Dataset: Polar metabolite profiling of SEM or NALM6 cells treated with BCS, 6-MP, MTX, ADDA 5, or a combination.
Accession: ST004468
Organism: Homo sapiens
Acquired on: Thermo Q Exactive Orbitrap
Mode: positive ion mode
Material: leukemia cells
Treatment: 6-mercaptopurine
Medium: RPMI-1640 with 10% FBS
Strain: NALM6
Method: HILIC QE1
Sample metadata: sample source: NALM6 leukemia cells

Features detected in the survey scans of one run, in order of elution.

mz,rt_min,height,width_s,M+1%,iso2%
473.264,12.89,3.5e4,25,-,-
381.049,12.89,3.4e4,18,-,-
301.054,12.92,7.1e4,16,-,-
100.039,12.92,4.1e4,60,-,-
712.218,12.94,6.5e4,23,-,-
176.081,12.94,4.3e4,112,-,-
167.074,12.94,4.2e4,23,-,-
170.096,12.94,3.6e4,20,-,-
234.982,12.97,4.7e4,15,-,-
124.123,13.02,1.2e5,34,-,-
164.084,13.02,4.3e4,15,-,-
125.084,13.05,6.8e5,13,7,-
124.082,13.05,4.1e5,31,-,-
367.005,13.05,5.5e4,67,-,-
163.132,13.05,5.1e4,77,-,-
122.060,13.05,4.9e4,72,-,-
239.011,13.05,4.6e4,206,-,-
121.076,13.05,4.4e4,10,-,-
233.084,13.05,4.1e4,31,-,-
161.096,13.05,3.4e4,15,-,-
484.253,13.05,3.3e4,16,-,-
72.068,13.08,2.2e5,21,-,-
260.185,13.08,5.8e4,121,-,-
84.055,13.08,5.2e4,16,-,-
154.044,13.08,4.2e4,11,-,-
118.122,13.08,4.2e4,57,-,-
196.133,13.08,3.7e4,18,-,-
329.061,13.16,9.8e4,51,-,-
369.053,13.16,5.6e4,10,-,-
132.065,13.16,5.3e4,36,-,-
112.087,13.16,4.6e4,38,-,-
352.168,13.16,3.5e4,16,-,-
347.071,13.19,2.1e5,16,-,-
124.051,13.19,8.6e4,21,-,-
525.280,13.19,8.4e4,75,-,-
709.790,13.19,7.3e4,13,-,-
124.125,13.19,7.2e4,23,-,-
621.150,13.19,4.7e4,18,-,-
124.072,13.19,4.5e4,18,-,-
273.166,13.19,4.2e4,15,-,-
144.927,13.19,3.7e4,20,-,-
440.942,13.19,3.6e4,23,-,-
192.138,13.19,3.5e4,24,-,-
621.442,13.21,5.3e4,8,-,-
338.341,13.21,3.5e4,16,-,-
615.032,13.24,1.3e5,23,-,-
367.093,13.24,7.3e4,38,-,-
828.254,13.24,5.6e4,15,-,-
168.011,13.24,4.1e4,11,-,-
166.086,13.24,4.1e4,18,-,-
372.237,13.24,3.9e4,10,-,-
249.107,13.24,3.3e4,24,-,-
248.076,13.24,3.3e4,11,-,-
714.725,13.27,1.6e5,24,-,-
128.953,13.27,6.4e4,36,-,-
113.034,13.27,3.8e4,7,-,-
428.021,13.27,3.6e4,20,-,-
125.084,13.30,5.1e5,13,-,-
124.094,13.30,9.1e4,80,-,-
361.035,13.32,2.0e5,18,-,-
714.642,13.32,1.5e5,11,-,-
126.093,13.32,9.1e4,28,-,-
471.269,13.32,4.8e4,60,-,-
502.243,13.32,4.6e4,11,-,-
165.073,13.32,4.1e4,20,-,-
128.143,13.32,3.7e4,15,-,-
129.102,13.32,3.6e4,21,-,-
97.039,13.32,3.4e4,15,-,-
124.096,13.35,7.1e4,47,-,-
313.143,13.35,4.8e4,77,-,-
246.181,13.38,3.8e5,23,15,-
366.040,13.38,3.7e5,20,14,-
536.007,13.38,1.1e5,11,-,-
322.056,13.38,1.1e5,13,-,-
445.382,13.38,8.1e4,98,-,-
138.018,13.38,7.0e4,15,-,-
343.147,13.38,6.3e4,60,-,-
779.700,13.38,6.2e4,29,-,-
344.036,13.38,5.8e4,11,-,-
98.096,13.38,5.1e4,98,-,-
339.102,13.38,4.5e4,8,-,-
179.027,13.38,3.6e4,11,-,-
276.071,13.41,6.6e5,15,13,-
194.044,13.41,5.9e5,15,12,-
286.055,13.41,4.6e5,13,16,-
212.055,13.41,4.6e5,13,10,-
258.060,13.41,3.4e5,15,12,-
380.129,13.41,2.1e5,15,-,-
166.049,13.41,1.4e5,16,-,-
176.034,13.41,1.1e5,11,-,-
687.109,13.41,1.1e5,11,-,-
388.022,13.41,9.6e4,21,-,-
362.029,13.41,9.0e4,16,-,-
385.072,13.41,8.8e4,15,-,-
441.134,13.41,7.9e4,11,-,-
714.559,13.41,7.0e4,16,-,-
382.014,13.41,7.0e4,20,-,-
222.039,13.41,6.5e4,13,-,-
124.076,13.41,6.4e4,16,-,-
422.035,13.41,6.1e4,16,-,-
96.044,13.41,5.2e4,111,-,-
135.055,13.41,4.9e4,46,-,-
174.039,13.41,4.7e4,6,-,-
179.045,13.41,4.6e4,206,-,-
180.029,13.41,4.4e4,39,-,-
416.001,13.41,3.7e4,18,-,-
240.050,13.43,1.2e5,13,-,-
555.145,13.43,5.9e4,11,-,-
119.085,13.46,1.9e5,23,-,-
779.427,13.46,1.1e5,20,-,-
248.123,13.46,5.4e4,93,-,-
84.081,13.46,5.2e4,39,-,-
338.071,13.46,5.1e4,16,-,-
96.081,13.46,4.8e4,69,-,-
336.325,13.46,4.4e4,16,-,-
374.362,13.46,4.4e4,232,-,-
130.086,13.49,3.0e5,28,-,-
444.379,13.49,2.7e5,180,-,-
154.123,13.49,1.2e5,21,-,-
428.384,13.49,1.2e5,196,33,-
476.196,13.49,7.3e4,15,-,-
136.100,13.49,6.8e4,24,-,-
286.139,13.49,6.4e4,64,-,-
90.094,13.49,5.9e4,20,-,-
165.066,13.49,4.9e4,31,-,-
473.264,13.49,4.9e4,23,-,-
457.303,13.49,4.7e4,24,-,-
202.108,13.49,4.7e4,46,-,-
282.115,13.49,4.6e4,20,-,-
136.075,13.49,4.6e4,263,-,-
314.195,13.49,3.6e4,11,-,-
518.256,13.51,4.8e5,168,-,-
734.981,13.51,1.8e5,21,35,23
710.076,13.51,8.3e4,24,-,-
714.474,13.51,7.4e4,18,-,-
137.116,13.51,6.3e4,21,-,-
456.231,13.51,6.2e4,193,-,-
371.170,13.51,4.2e4,26,-,-
100.076,13.51,4.0e4,34,-,-
387.165,13.51,4.0e4,47,-,-
132.065,13.51,3.8e4,39,-,-
338.341,13.51,3.8e4,13,-,-
224.055,13.51,3.6e4,20,-,-
192.138,13.51,3.5e4,28,-,-
75.055,13.54,6.4e5,82,-,-
435.219,13.54,3.0e5,189,-,-
412.389,13.54,9.8e4,111,-,-
714.893,13.54,7.4e4,34,-,-
82.014,13.54,3.7e4,8,-,-
221.076,13.54,3.5e4,15,-,-
203.102,13.57,5.6e5,54,-,-
462.361,13.57,5.4e4,103,-,-
484.253,13.57,4.4e4,15,-,-
336.023,13.57,3.9e4,13,-,-
292.149,13.57,3.9e4,36,-,-
88.021,13.57,3.7e4,41,-,-
270.148,13.59,1.3e5,198,-,-
251.123,13.59,4.0e4,33,-,-
300.216,13.59,3.8e4,23,-,-
266.113,13.62,6.9e4,68,-,-
507.259,13.62,5.4e4,175,-,-
170.081,13.62,3.8e4,20,-,-
135.055,13.62,3.7e4,38,-,-
277.199,13.62,3.5e4,10,-,-
709.790,13.65,8.3e4,16,-,-
154.086,13.65,3.9e4,26,-,-
124.112,13.65,3.4e4,18,-,-
124.051,13.68,8.8e4,15,-,-
204.106,13.68,5.3e4,65,-,-
411.376,13.68,3.7e4,15,-,-
170.044,13.68,3.4e4,23,-,-
124.124,13.73,1.2e5,64,-,-
371.021,13.73,4.6e4,18,-,-
140.070,13.73,3.8e4,20,-,-
119.085,13.76,1.8e5,7,-,-
366.066,13.76,1.2e5,21,-,-
557.993,13.76,1.0e5,26,-,-
621.569,13.76,4.2e4,13,-,-
301.089,13.76,4.0e4,36,-,-
176.081,13.76,3.6e4,16,-,-
157.060,13.76,3.3e4,20,-,-
205.060,13.79,4.6e4,57,-,-
710.362,13.79,4.3e4,15,-,-
279.101,13.81,3.9e4,57,-,-
349.039,13.84,4.9e4,26,-,-
330.336,13.84,4.2e4,70,-,-
121.076,13.84,3.9e4,21,-,-
448.232,13.84,3.8e4,23,-,-
193.122,13.84,3.7e4,18,-,-
168.011,13.84,3.7e4,33,-,-
273.166,13.84,3.7e4,24,-,-
110.060,13.84,3.6e4,42,-,-
151.021,13.84,3.4e4,13,-,-
119.085,13.87,2.3e5,7,-,-
124.072,13.87,5.2e4,21,-,-
100.039,13.87,4.5e4,24,-,-
208.045,13.87,3.5e4,16,-,-
158.081,13.89,4.4e4,46,-,-
142.948,13.89,3.8e4,16,-,-
196.133,13.89,3.7e4,36,-,-
